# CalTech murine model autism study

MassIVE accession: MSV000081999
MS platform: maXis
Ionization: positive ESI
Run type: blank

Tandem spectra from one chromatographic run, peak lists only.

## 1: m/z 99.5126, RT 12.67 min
STRONG (above 15% of base peak) | 89.003, 97.010, 98.010
WEAK (below 15%) | 88.006, 92.946

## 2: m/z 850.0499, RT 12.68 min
STRONG (above 15% of base peak) | 807.999, 809.004, 850.057
WEAK (below 15%) | 135.113, 136.042, 141.070, 149.045, 171.063, 190.010, 209.032, 209.093, 214.050, 246.924, 266.780, 267.006, 283.852, 300.144, 319.934, 355.070, 423.371, 440.008, 543.956, 563.974, 593.334, 655.978, 675.965, 683.040, 693.972, 733.458, 783.823, 785.505, 807.919, 809.997, 814.547, 846.582, 847.610

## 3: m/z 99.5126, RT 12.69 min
STRONG (above 15% of base peak) | 97.009, 98.008
WEAK (below 15%) | 88.003, 89.004

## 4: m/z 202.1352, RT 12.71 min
STRONG (above 15% of base peak) | 83.049, 120.057, 175.002, 202.137
WEAK (below 15%) | 118.965, 121.061, 122.051, 132.969, 133.969, 134.044, 155.976, 156.976, 161.972, 175.088, 179.975, 195.993

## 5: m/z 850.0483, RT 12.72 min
STRONG (above 15% of base peak) | 675.981, 807.999, 850.040
WEAK (below 15%) | 87.043, 117.092, 131.032, 173.992, 203.178, 223.067, 225.042, 245.997, 246.920, 250.922, 293.923, 339.940, 355.077, 387.219, 407.049, 529.228, 543.958, 551.320, 564.985, 609.378, 637.424, 643.292, 676.925, 676.975, 689.643, 694.006, 695.992, 721.480, 800.397, 808.998, 810.034, 846.578, 847.611

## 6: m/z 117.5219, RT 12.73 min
STRONG (above 15% of base peak) | 76.931, 92.945

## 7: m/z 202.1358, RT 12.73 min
STRONG (above 15% of base peak) | 120.056, 133.963, 179.974, 202.133
WEAK (below 15%) | 87.029, 111.119, 151.984, 197.982

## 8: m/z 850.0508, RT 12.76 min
STRONG (above 15% of base peak) | 808.002, 809.002, 850.047
WEAK (below 15%) | 117.091, 145.089, 183.958, 184.888, 202.951, 245.934, 247.931, 255.081, 285.009, 317.941, 339.937, 349.191, 359.943, 368.129, 371.099, 401.188, 411.940, 451.926, 465.331, 471.973, 493.310, 503.960, 537.323, 543.963, 563.954, 593.334, 655.980, 675.978, 791.535, 805.537, 810.010, 846.578, 847.560

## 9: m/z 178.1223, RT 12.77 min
STRONG (above 15% of base peak) | 91.053, 119.046, 171.950, 178.120
WEAK (below 15%) | 109.102, 119.963, 135.925, 139.869, 153.933

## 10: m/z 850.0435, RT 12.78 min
STRONG (above 15% of base peak) | 675.970, 807.996, 809.011
WEAK (below 15%) | 175.992, 181.878, 182.971, 191.181, 194.051, 246.915, 253.981, 276.972, 283.027, 284.814, 297.128, 309.127, 319.936, 339.938, 355.067, 411.745, 431.077, 451.941, 525.393, 534.997, 542.025, 543.957, 563.372, 563.971, 565.961, 655.966, 684.389, 685.614, 705.550, 706.961, 708.469, 757.518, 846.567

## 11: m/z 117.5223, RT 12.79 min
STRONG (above 15% of base peak) | 93.952, 94.943

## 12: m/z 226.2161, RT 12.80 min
STRONG (above 15% of base peak) | 179.974, 184.207, 226.215
WEAK (below 15%) | 80.949, 90.976, 117.970, 119.978, 125.075, 126.965, 140.997, 142.932, 142.992, 143.952, 153.068, 157.015, 161.974, 184.984, 185.110, 195.176, 202.965, 203.004, 207.183, 208.817

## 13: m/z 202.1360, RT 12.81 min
STRONG (above 15% of base peak) | 120.056, 202.134
WEAK (below 15%) | 83.049, 114.951, 115.978, 122.053, 131.971, 142.048, 142.156, 143.083, 161.976, 165.166, 175.007, 177.970, 179.971, 180.956, 184.129, 192.912, 197.994, 198.988

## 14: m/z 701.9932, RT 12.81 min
STRONG (above 15% of base peak) | 99.081, 157.122, 261.706, 698.447, 699.507, 700.018, 701.993
WEAK (below 15%) | 117.091, 123.119, 139.072, 182.950, 206.140, 233.023, 255.154, 264.183, 283.175, 285.947, 293.208, 314.196, 319.746, 343.214, 369.148, 371.104, 371.239, 407.295, 419.220, 429.232, 487.329, 496.013, 544.362, 597.221, 600.011, 681.479, 681.970, 698.947, 699.437

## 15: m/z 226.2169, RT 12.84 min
STRONG (above 15% of base peak) | 97.104, 116.976, 161.970, 179.978, 184.204, 226.216
WEAK (below 15%) | 80.952, 83.088, 86.096, 95.060, 117.978, 118.969, 127.976, 143.116, 149.009, 150.139, 170.101, 184.970, 185.207, 186.985, 201.977, 203.950, 204.965

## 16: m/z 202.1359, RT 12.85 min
STRONG (above 15% of base peak) | 120.057, 202.135
WEAK (below 15%) | 82.946, 102.938, 121.058, 122.151, 129.129, 133.991, 134.985, 143.045, 143.085, 146.069, 147.141, 155.982, 160.976, 178.901, 180.948, 182.811, 184.035, 196.972, 197.994

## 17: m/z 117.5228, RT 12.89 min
STRONG (above 15% of base peak) | 76.932, 94.941, 112.951

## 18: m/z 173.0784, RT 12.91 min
STRONG (above 15% of base peak) | 131.931, 149.942, 173.078
WEAK (below 15%) | 113.057, 133.929, 150.981

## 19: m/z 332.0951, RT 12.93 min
STRONG (above 15% of base peak) | 162.907, 314.081, 315.093, 332.094
WEAK (below 15%) | 91.056, 124.083, 153.093, 165.116, 179.840, 192.898, 226.078, 228.081, 230.143, 236.968, 270.274, 270.961, 278.143, 284.905, 285.814, 288.910, 289.092, 302.825, 306.901, 317.058, 330.064, 330.131, 330.158, 330.338

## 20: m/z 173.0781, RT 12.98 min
STRONG (above 15% of base peak) | 149.941, 173.078
WEAK (below 15%) | 97.067, 98.057, 133.932, 141.982, 144.057

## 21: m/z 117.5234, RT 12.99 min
STRONG (above 15% of base peak) | 84.090

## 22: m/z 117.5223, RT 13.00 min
STRONG (above 15% of base peak) | 94.943, 112.951, 115.961

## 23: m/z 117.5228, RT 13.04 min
STRONG (above 15% of base peak) | 94.944

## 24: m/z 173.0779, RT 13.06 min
STRONG (above 15% of base peak) | 173.079
WEAK (below 15%) | 88.072, 114.089, 140.976, 149.941, 151.943, 169.959

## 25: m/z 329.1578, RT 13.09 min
STRONG (above 15% of base peak) | 123.041, 162.906, 281.906, 327.130, 329.157
WEAK (below 15%) | 80.951, 81.071, 83.085, 141.088, 151.022, 181.878, 190.888, 197.044, 209.112, 227.037, 230.899, 248.907, 253.902, 257.153, 262.876, 263.888, 273.130, 282.813, 286.049, 286.303, 293.831, 305.187, 314.248, 327.174, 327.213

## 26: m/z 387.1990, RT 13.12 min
STRONG (above 15% of base peak) | 385.250, 387.197
WEAK (below 15%) | 80.947, 151.075, 218.924, 233.014, 237.103, 253.057, 255.117, 277.015, 283.154, 322.326, 329.170, 329.935, 339.339, 340.329, 342.209, 349.958, 369.107, 373.144, 381.202, 385.186, 385.288

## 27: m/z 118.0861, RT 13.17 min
STRONG (above 15% of base peak) | 118.085
WEAK (below 15%) | 113.957

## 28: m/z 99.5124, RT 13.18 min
STRONG (above 15% of base peak) | 80.936, 96.011, 97.011
WEAK (below 15%) | 87.985

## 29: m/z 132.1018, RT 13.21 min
STRONG (above 15% of base peak) | 78.999, 86.099, 87.101, 100.013, 106.017, 107.014, 108.012, 110.002, 111.020, 111.052, 111.151, 112.016, 115.964, 116.970, 118.024, 118.959, 120.025, 121.966, 123.970, 132.105

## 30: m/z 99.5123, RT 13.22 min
STRONG (above 15% of base peak) | 97.010
WEAK (below 15%) | 87.993, 96.010
